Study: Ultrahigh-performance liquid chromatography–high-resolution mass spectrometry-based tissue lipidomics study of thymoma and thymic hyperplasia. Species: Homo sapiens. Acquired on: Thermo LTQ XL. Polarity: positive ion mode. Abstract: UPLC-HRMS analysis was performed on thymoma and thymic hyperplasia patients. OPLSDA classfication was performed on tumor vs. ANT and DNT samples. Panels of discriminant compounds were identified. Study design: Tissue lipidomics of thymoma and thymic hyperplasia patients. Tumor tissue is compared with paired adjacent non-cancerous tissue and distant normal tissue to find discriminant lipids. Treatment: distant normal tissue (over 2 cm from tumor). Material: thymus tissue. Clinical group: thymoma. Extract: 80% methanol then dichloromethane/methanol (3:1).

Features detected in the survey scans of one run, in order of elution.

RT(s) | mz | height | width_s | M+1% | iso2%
21 | 113.107 | 5.2e4 | 13 | - | -
22 | 116.143 | 3.9e4 | 9 | - | -
22 | 111.091 | 3.3e4 | 19 | - | -
27 | 121.122 | 7.1e4 | 15 | - | -
27 | 384.346 | 5.4e4 | 9 | - | -
28 | 808.648 | 7.5e4 | 3 | - | -
28 | 1011.058 | 5.5e4 | 4 | - | -
28 | 1010.057 | 3.0e4 | 5 | - | -
28 | 1000.054 | 1.8e4 | 3 | - | -
29 | 130.158 | 9.3e4 | 4 | - | -
29 | 998.550 | 1.4e4 | 6 | 165 | -
29 | 1021.067 | 1.3e4 | 4 | - | -
30 | 386.155 | 1.6e4 | 7 | - | -
30 | 522.199 | 1.0e4 | 6 | - | -
30 | 652.410 | 9.0e3 | 5 | - | -
31 | 432.278 | 9.5e4 | 5 | 10 | -
31 | 150.112 | 8.3e4 | 5 | - | -
31 | 476.304 | 5.3e4 | 5 | 15 | -
31 | 218.138 | 4.8e4 | 5 | - | -
31 | 520.330 | 2.7e4 | 6 | - | -
31 | 564.355 | 1.6e4 | 8 | - | -
31 | 143.048 | 1.3e4 | 10 | - | -
31 | 196.865 | 1.2e4 | 4 | - | -
32 | 126.021 | 1.0e5 | 7 | - | -
32 | 437.234 | 8.5e4 | 4 | 24 | -
32 | 146.117 | 6.9e4 | 5 | - | -
32 | 160.133 | 6.3e4 | 5 | - | -
32 | 105.103 | 5.6e4 | 4 | - | -
32 | 121.974 | 4.7e4 | 5 | - | -
32 | 481.259 | 4.1e4 | 4 | - | -
32 | 196.792 | 4.0e4 | 5 | - | -
32 | 241.154 | 2.7e4 | 4 | - | -
32 | 525.284 | 2.5e4 | 5 | - | -
32 | 138.906 | 2.3e4 | 4 | - | -
32 | 133.071 | 1.9e4 | 6 | - | -
32 | 541.260 | 1.8e4 | 5 | - | -
32 | 176.128 | 1.5e4 | 4 | - | -
32 | 239.148 | 1.4e4 | 4 | - | -
32 | 106.085 | 1.3e4 | 4 | - | -
32 | 247.144 | 1.2e4 | 4 | - | -
